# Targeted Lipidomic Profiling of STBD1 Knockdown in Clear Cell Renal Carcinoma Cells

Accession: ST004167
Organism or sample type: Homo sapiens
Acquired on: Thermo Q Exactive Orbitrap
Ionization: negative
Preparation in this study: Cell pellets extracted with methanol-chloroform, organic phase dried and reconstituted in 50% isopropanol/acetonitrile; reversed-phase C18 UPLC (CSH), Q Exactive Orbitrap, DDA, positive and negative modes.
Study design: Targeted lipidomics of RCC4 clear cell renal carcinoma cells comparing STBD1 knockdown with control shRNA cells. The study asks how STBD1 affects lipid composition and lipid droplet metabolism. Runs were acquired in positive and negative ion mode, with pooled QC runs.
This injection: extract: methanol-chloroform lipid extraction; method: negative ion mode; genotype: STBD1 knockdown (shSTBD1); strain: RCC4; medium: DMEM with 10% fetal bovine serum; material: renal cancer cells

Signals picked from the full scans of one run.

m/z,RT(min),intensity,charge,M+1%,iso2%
257.8194,13.26,1.8e4,-,-,-
805.5806,13.26,1.6e4,-,-,-
874.6910,13.32,1.3e5,-,-,-
1208.8262,13.32,5.6e4,-,-,-
952.7070,13.32,4.6e4,1,73,-
901.7102,13.32,3.0e4,-,-,-
998.6904,13.32,1.9e4,-,-,-
526.8545,13.32,1.6e4,-,-,-
494.8367,13.32,1.3e4,-,-,-
762.6236,13.35,1.4e5,1,56,-
648.6309,13.35,5.7e4,-,-,-
648.8546,13.35,3.0e4,-,-,-
733.6463,13.35,2.6e4,-,-,-
873.7120,13.35,2.1e4,-,-,-
227.1652,13.35,1.4e4,-,-,-
496.8334,13.35,1.3e4,-,-,-
691.5380,13.35,1.3e4,-,-,-
760.8417,13.35,1.2e4,-,-,-
702.5413,13.37,1.6e5,1,41,81
870.7048,13.37,1.5e5,1,46,-
656.8860,13.37,1.1e5,-,-,-
636.8286,13.37,4.7e4,-,-,-
786.8442,13.37,3.4e4,-,-,-
906.6355,13.37,2.7e4,-,-,-
498.9148,13.37,2.6e4,-,-,-
566.9028,13.37,2.3e4,-,-,-
776.8161,13.37,2.3e4,-,-,-
506.8622,13.37,2.2e4,-,-,-
487.3226,13.37,2.1e4,-,-,-
288.8589,13.37,1.9e4,-,-,-
255.1604,13.37,1.9e4,-,-,-
673.8761,13.37,1.9e4,-,-,-
373.2238,13.37,1.9e4,-,-,-
205.9881,13.37,1.8e4,-,-,-
1065.6711,13.37,1.8e4,-,-,-
556.8775,13.37,1.8e4,-,-,-
332.9224,13.37,1.7e4,-,-,-
908.7784,13.37,1.5e4,-,-,-
835.8019,13.37,1.5e4,-,-,-
740.8478,13.37,1.5e4,-,-,-
